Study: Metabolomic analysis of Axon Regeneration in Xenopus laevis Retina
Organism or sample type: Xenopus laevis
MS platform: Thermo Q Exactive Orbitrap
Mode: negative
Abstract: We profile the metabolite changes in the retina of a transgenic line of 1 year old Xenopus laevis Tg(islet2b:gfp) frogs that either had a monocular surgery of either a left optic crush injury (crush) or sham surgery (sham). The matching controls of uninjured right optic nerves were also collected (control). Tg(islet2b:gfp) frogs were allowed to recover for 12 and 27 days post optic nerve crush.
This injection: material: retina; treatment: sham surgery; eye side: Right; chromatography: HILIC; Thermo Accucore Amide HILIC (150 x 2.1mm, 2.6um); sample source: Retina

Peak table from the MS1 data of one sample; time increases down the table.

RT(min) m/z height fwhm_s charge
2.23 174.864 7.8e3 16 -
2.23 350.008 7.4e3 4 -
2.23 167.005 6.7e3 18 -
2.23 195.816 5.6e3 8 -
2.23 255.770 5.5e3 5 -
2.23 126.904 5.1e3 15 -
2.23 286.741 4.4e3 10 -
2.25 173.084 1.0e5 10 -
2.25 172.091 6.7e4 6 1
2.25 172.083 5.7e4 6 -
2.25 68.994 5.6e4 18 -
2.25 172.082 2.9e4 6 -
2.25 173.094 1.4e4 15 -
2.25 172.081 1.3e4 7 -
2.25 87.716 7.9e3 21 -
2.25 308.171 6.4e3 18 -
2.25 182.810 5.4e3 13 -
2.25 254.012 5.3e3 22 -
2.25 428.122 4.8e3 13 -
2.30 162.982 1.0e5 4 -
2.30 148.952 4.5e3 21 -
2.32 180.899 7.7e4 4 -
2.32 170.870 7.2e4 8 -
2.32 180.973 7.0e4 4 -
2.32 178.977 3.8e4 4 -
2.32 129.975 2.9e4 4 -
2.32 179.902 2.2e4 5 -
2.32 197.813 1.6e4 6 -
2.32 188.933 1.5e4 9 -
2.32 126.880 1.4e4 9 -
2.32 169.873 1.4e4 5 -
2.32 119.946 1.4e4 9 -
2.32 159.844 1.4e4 14 -
2.32 108.935 1.2e4 10 -
2.32 128.877 1.2e4 15 -
2.32 145.941 1.0e4 14 -
2.32 197.802 9.5e3 21 -
2.32 240.855 7.7e3 21 -
2.32 195.816 7.2e3 12 -
2.32 197.801 6.7e3 17 -
2.32 161.849 6.5e3 13 -
2.32 158.874 6.1e3 13 -
2.32 207.918 5.4e3 19 -
2.32 419.085 5.0e3 18 -
2.35 210.884 1.3e4 30 -
2.35 332.922 8.1e3 13 -
2.35 200.871 5.5e3 26 -
2.35 162.865 5.5e3 29 -
2.37 179.862 1.6e4 71 -
2.37 181.860 6.6e3 37 -
2.38 82.971 1.0e5 9 -
2.38 137.008 9.9e4 4 -
2.38 142.896 8.1e4 22 -
2.38 105.959 5.4e4 7 -
2.38 248.961 4.4e4 8 -
2.38 107.993 4.0e4 6 -
2.38 102.956 2.4e4 10 -
2.38 191.855 2.4e4 4 -
2.38 136.909 1.9e4 14 -
2.38 308.964 1.7e4 29 -
2.38 192.928 1.4e4 13 -
2.38 384.161 1.3e4 9 -
2.38 224.077 1.2e4 14 -
2.38 234.761 1.2e4 8 -
2.38 171.870 1.0e4 9 -
2.38 288.088 8.6e3 15 -
2.38 286.073 8.2e3 6 -
2.38 311.956 8.1e3 24 -
2.38 156.870 6.6e3 9 -
2.38 215.868 6.4e3 13 -
2.38 353.213 5.4e3 8 -
2.38 459.177 4.8e3 7 -
2.40 164.004 9.2e4 7 -
2.40 172.083 8.2e4 6 -
2.40 68.994 7.5e4 6 -
2.40 196.811 4.6e4 15 -
2.40 339.233 3.7e4 14 1
2.40 264.136 2.6e4 5 -
2.40 433.236 1.9e4 9 -
2.40 321.103 1.7e4 13 -
2.40 419.221 1.5e4 19 -
2.40 172.065 1.5e4 4 -
2.40 165.902 1.4e4 14 -
2.40 214.880 1.3e4 5 -
2.40 287.152 1.3e4 17 -
2.40 512.329 1.1e4 18 -
2.40 153.991 1.1e4 17 -
2.40 218.088 1.0e4 9 -
2.40 408.179 9.6e3 9 -
2.40 107.985 9.0e3 21 -
2.40 156.873 9.0e3 9 -
2.40 261.144 8.7e3 17 -
2.40 236.081 8.7e3 5 -
2.40 395.176 7.7e3 12 -
2.40 359.200 7.6e3 13 -
2.40 131.035 7.4e3 8 -
2.40 233.112 6.9e3 16 -
2.40 262.120 4.4e3 5 -
2.42 789.412 7.6e3 12 -
2.42 87.714 5.3e3 10 -
